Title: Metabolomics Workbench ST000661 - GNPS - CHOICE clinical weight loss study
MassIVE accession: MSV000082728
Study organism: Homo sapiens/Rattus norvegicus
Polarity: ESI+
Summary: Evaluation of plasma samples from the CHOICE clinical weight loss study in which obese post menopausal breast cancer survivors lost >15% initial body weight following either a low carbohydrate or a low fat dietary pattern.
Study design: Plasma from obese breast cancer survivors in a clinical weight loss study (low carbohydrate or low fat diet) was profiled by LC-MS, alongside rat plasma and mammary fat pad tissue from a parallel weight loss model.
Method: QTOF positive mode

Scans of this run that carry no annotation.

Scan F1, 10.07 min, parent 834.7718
521.4559 [84];
523.4682 [36];
535.4624 [14];
536.4748 [27];
537.4800 [29];
538.4886 [18];
539.4912 [15];
547.4702 [68];
549.4847 [98];
560.4727 [23];
561.4795 [36];
563.4945 [22];
574.4901 [18];
575.4979 [100];
576.5083 [35];
577.5071 [57];
603.5299 [31];
817.7165 [14]

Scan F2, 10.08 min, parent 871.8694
549.4866 [59];
550.4903 [96];
571.4709 [17];
572.4745 [32];
573.4861 [32];
574.4899 [59];
575.5021 [55];
576.5054 [100];
577.5176 [17];
578.5209 [31];
597.4857 [42];
598.4900 [91];
599.5015 [18];
600.5046 [38];
602.5211 [13];
626.5202 [14];
836.7178 [14];
854.7282 [95]

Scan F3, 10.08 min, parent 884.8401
251.2368 [1];
261.2193 [1];
263.2362 [3];
325.2740 [1];
337.2733 [2];
561.4849 [1];
573.4899 [1];
585.4844 [13];
585.6581 [1];
587.5015 [100];
589.5168 [13];
597.4854 [7];
599.5015 [60];
601.5141 [5];
604.6021 [1];
613.5160 [2];
849.7280 [4];
867.7418 [30]

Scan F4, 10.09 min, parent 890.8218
264.2688 [3];
265.2538 [2];
547.4633 [2];
575.5007 [74];
577.5175 [89];
587.5024 [6];
591.4965 [7];
593.5137 [2];
599.5000 [2];
601.5132 [3];
603.5325 [100];
608.5953 [2];
610.4905 [3];
610.5950 [2];
617.5146 [7];
872.8232 [2];
873.7505 [7];
887.9117 [2]

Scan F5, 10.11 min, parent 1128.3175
207.0311 [1];
221.0839 [5];
266.9965 [1];
281.0507 [5];
295.1026 [2];
341.0191 [3];
355.0699 [11];
369.1231 [2];
415.0285 [1];
429.0896 [12];
475.0007 [1];
503.1133 [6];
577.1344 [1];
651.1620 [1];
975.7222 [5];
975.7558 [2];
975.7943 [1];
1128.3075 [100]

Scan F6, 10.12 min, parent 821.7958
211.2054 [2];
263.2358 [3];
521.4551 [24];
522.4581 [41];
523.4708 [47];
524.4743 [80];
547.4709 [51];
548.4741 [100];
549.4863 [21];
550.4892 [40];
575.5013 [36];
576.5054 [87];
577.5175 [6];
578.5209 [14];
603.5328 [2];
604.5350 [7];
804.7123 [7];
819.1281 [4]

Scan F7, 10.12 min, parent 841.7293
236.2384 [6];
264.2658 [9];
521.4638 [14];
522.4614 [21];
523.4656 [21];
524.4750 [44];
547.4691 [26];
548.4732 [50];
550.4860 [21];
563.4950 [10];
573.5006 [6];
575.5005 [26];
576.5109 [40];
577.5148 [6];
578.5279 [7];
599.4958 [13];
823.7054 [6];
841.7236 [100]

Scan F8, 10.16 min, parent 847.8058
263.2364 [4];
547.4697 [28];
548.4730 [48];
549.4850 [63];
550.4883 [100];
551.5003 [3];
552.5035 [6];
573.4847 [48];
574.4886 [90];
575.5006 [43];
576.5034 [81];
578.5192 [5];
601.5162 [20];
602.5199 [49];
604.5331 [4];
812.7162 [5];
830.7283 [25];
845.0627 [5]

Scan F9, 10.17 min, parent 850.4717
265.2537 [6];
547.4697 [31];
548.4745 [47];
549.4803 [61];
550.4851 [100];
551.4929 [14];
552.4992 [17];
573.4839 [45];
574.4874 [83];
575.4971 [50];
576.5038 [85];
577.5146 [13];
578.5164 [8];
601.5131 [19];
602.5192 [47];
603.5365 [6];
604.5240 [11];
847.7537 [10]

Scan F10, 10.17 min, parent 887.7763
59.0651 [4];
239.2356 [3];
245.2260 [3];
263.2355 [8];
265.2525 [3];
313.2716 [4];
319.2618 [3];
337.2725 [4];
339.2873 [3];
543.4781 [3];
573.4833 [38];
575.4998 [67];
577.5189 [7];
599.4984 [56];
601.5133 [48];
837.7255 [4];
855.7430 [14];
887.7722 [100]

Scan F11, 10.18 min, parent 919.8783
265.2820 [9];
266.2770 [13];
601.5150 [54];
602.5200 [100];
603.5411 [12];
604.5287 [21];
605.5412 [47];
606.5404 [25];
607.5537 [21];
607.5883 [10];
608.5603 [26];
613.6143 [16];
614.6069 [11];
859.7104 [18];
861.7462 [17];
877.7185 [28];
901.7627 [22];
902.7826 [32]

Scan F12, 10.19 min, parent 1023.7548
116.9664 [6];
168.9835 [3];
195.0358 [100];
625.5312 [3];
649.4985 [4];
651.5229 [2];
673.5370 [2];
675.5283 [3];
675.5520 [2];
676.5441 [13];
678.5463 [11];
699.5356 [3];
700.5303 [2];
702.5582 [3];
877.7116 [6];
877.7347 [3];
878.7094 [6];
1023.7495 [85]

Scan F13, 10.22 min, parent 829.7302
184.0715 [2];
243.2077 [1];
243.2238 [2];
261.2203 [7];
264.2709 [2];
313.2767 [4];
317.2473 [2];
481.4387 [2];
499.4552 [4];
523.4692 [2];
545.4691 [2];
549.4925 [2];
551.5004 [14];
573.4846 [28];
575.4960 [3];
601.5129 [2];
811.7146 [12];
829.7203 [100]

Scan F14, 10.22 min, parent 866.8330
236.2361 [3];
250.2542 [1];
262.2542 [3];
264.2680 [16];
364.3595 [2];
551.5034 [1];
577.5190 [2];
579.5123 [1];
584.5773 [2];
586.5902 [17];
599.5020 [1];
612.6063 [1];
855.7400 [2];
864.0739 [1];
866.8298 [100]

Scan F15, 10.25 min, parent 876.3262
574.4827 [27];
575.4946 [75];
576.5027 [90];
577.5040 [100];
577.5322 [17];
578.5197 [85];
579.5257 [62];
579.5451 [15];
580.5284 [47];
599.4894 [15];
600.5056 [30];
601.5134 [93];
602.5123 [92];
603.5258 [30];
604.5333 [43];
839.6948 [17];
858.7420 [53];
858.7700 [32]

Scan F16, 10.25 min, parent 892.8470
262.2523 [8];
264.2688 [8];
392.3835 [1];
549.4877 [1];
575.5008 [1];
577.5157 [14];
593.5093 [1];
605.5444 [1];
610.6006 [1];
612.6046 [17];
619.5368 [1];
622.4885 [1];
636.6288 [1];
827.6528 [1];
857.7070 [1];
881.7609 [2];
889.9835 [1];
892.8415 [100]

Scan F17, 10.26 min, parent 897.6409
293.2253 [6];
311.2365 [7];
313.2720 [8];
549.4843 [11];
550.4976 [9];
551.5021 [78];
552.5065 [100];
575.4998 [7];
576.5066 [7];
596.4804 [7];
599.5024 [11];
601.5194 [12];
623.5026 [31];
624.5007 [69];
879.7490 [8];
880.7500 [23];
881.7471 [8];
881.7787 [5]

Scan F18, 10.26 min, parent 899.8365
339.2894 [6];
550.4891 [5];
575.5019 [20];
576.5049 [32];
578.5202 [6];
598.4880 [6];
599.5015 [57];
600.5049 [92];
601.5165 [65];
602.5198 [100];
603.5328 [25];
604.5356 [48];
625.5170 [17];
626.5206 [39];
628.5347 [8];
864.7484 [14];
882.7598 [84];
896.9360 [7]

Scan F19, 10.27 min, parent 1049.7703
116.9686 [7];
116.9790 [2];
195.0353 [99];
723.5111 [5];
855.7375 [1];
891.7190 [9];
932.7753 [9];
932.8219 [13];
932.8873 [1];
1049.7606 [100]

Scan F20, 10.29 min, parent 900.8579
575.4993 [17];
576.5043 [29];
577.5092 [34];
578.5204 [15];
579.5220 [14];
599.4981 [27];
600.5052 [68];
601.5103 [100];
602.5204 [73];
603.5250 [93];
604.5361 [40];
605.5389 [46];
625.5157 [10];
626.5196 [32];
627.5236 [43];
629.5390 [9];
865.7521 [16];
883.7623 [100]

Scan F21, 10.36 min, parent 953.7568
549.4833 [1];
575.4974 [1];
577.5062 [1];
602.5151 [1];
603.5241 [3];
604.5292 [3];
605.5288 [1];
647.4921 [1];
649.5106 [2];
653.5427 [4];
654.5438 [4];
655.5493 [2];
888.6234 [1];
929.7529 [13];
936.7415 [1];
936.7947 [4];
950.6934 [1];
953.7509 [100]

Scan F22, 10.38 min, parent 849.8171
239.2365 [2];
263.2365 [1];
313.2734 [2];
548.4753 [1];
549.4868 [18];
550.4904 [32];
551.5024 [27];
552.5054 [48];
574.6807 [1];
575.5016 [50];
576.5060 [100];
577.5167 [12];
578.5208 [25];
603.5319 [3];
604.5371 [7];
832.7443 [3];
847.0787 [2]

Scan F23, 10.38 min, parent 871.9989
262.2610 [4];
263.2637 [5];
264.2698 [22];
265.2686 [40];
266.2749 [11];
267.2831 [4];
571.4775 [3];
574.4861 [3];
575.5033 [25];
588.6047 [20];
589.6078 [13];
597.4811 [11];
601.5031 [8];
601.5290 [11];
614.6006 [14];
853.7245 [100]

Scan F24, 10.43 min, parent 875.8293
263.2371 [5];
264.2399 [2];
265.2523 [3];
313.2742 [3];
339.2896 [3];
552.5045 [2];
574.4904 [3];
575.5016 [61];
576.5051 [90];
577.5162 [58];
578.5197 [84];
601.5172 [60];
602.5204 [100];
603.5329 [8];
604.5349 [16];
840.7492 [5];
858.7598 [25];
873.0084 [5]

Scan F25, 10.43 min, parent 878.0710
263.2362 [2];
264.2394 [3];
265.2496 [3];
575.4994 [16];
576.5049 [49];
577.5106 [85];
578.5159 [100];
579.5240 [70];
580.5270 [53];
601.5164 [12];
602.5206 [44];
603.5242 [79];
604.5273 [74];
605.5394 [9];
606.5411 [7];
842.7612 [4];
860.7673 [21];
875.0128 [3]

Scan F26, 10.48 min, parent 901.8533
339.2888 [6];
552.5043 [7];
576.5045 [9];
577.5169 [25];
578.5204 [42];
599.5010 [17];
600.5047 [32];
601.5166 [59];
602.5197 [100];
603.5323 [47];
604.5352 [81];
605.5478 [8];
606.5512 [15];
627.5320 [22];
628.5358 [47];
866.7640 [10];
884.7746 [52];
898.9350 [7]

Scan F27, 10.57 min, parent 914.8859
264.2687 [5];
565.5206 [6];
577.5174 [11];
589.5173 [10];
591.5321 [35];
599.5031 [8];
601.5140 [48];
603.5296 [18];
614.6238 [5];
615.5298 [100];
617.5489 [68];
627.5312 [39];
629.5424 [8];
632.6299 [15];
634.6459 [15];
641.5468 [20];
896.8766 [34];
897.7864 [35]

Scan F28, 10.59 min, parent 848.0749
547.4787 [9];
548.4561 [27];
549.4835 [65];
549.5386 [18];
550.4830 [62];
552.5087 [18];
565.5152 [45];
574.4952 [100];
576.4890 [9];
576.5193 [30];
577.5243 [99];
591.5151 [28];
591.5587 [28];
601.5441 [9];
602.5246 [28];
699.9070 [10];
745.6234 [41];
830.7582 [76]

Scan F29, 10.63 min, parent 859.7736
97.0977 [1];
109.1020 [1];
151.1490 [1];
239.2378 [1];
265.2520 [2];
313.2662 [1];
313.2787 [1];
339.2830 [1];
393.3303 [1];
575.5016 [2];
576.5850 [1];
577.5173 [37];
579.5359 [5];
603.5347 [24];
671.5715 [3];
823.7147 [2];
841.7573 [7];
859.7700 [100]

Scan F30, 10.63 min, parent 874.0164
265.2643 [15];
573.4892 [30];
574.4896 [39];
575.4994 [28];
576.5007 [100];
576.5427 [11];
577.5334 [29];
578.5520 [22];
591.5353 [77];
599.5002 [30];
600.5042 [84];
601.5142 [11];
602.5230 [16];
603.5272 [14];
603.5485 [11];
855.8008 [23];
856.7460 [30];
870.7583 [83]
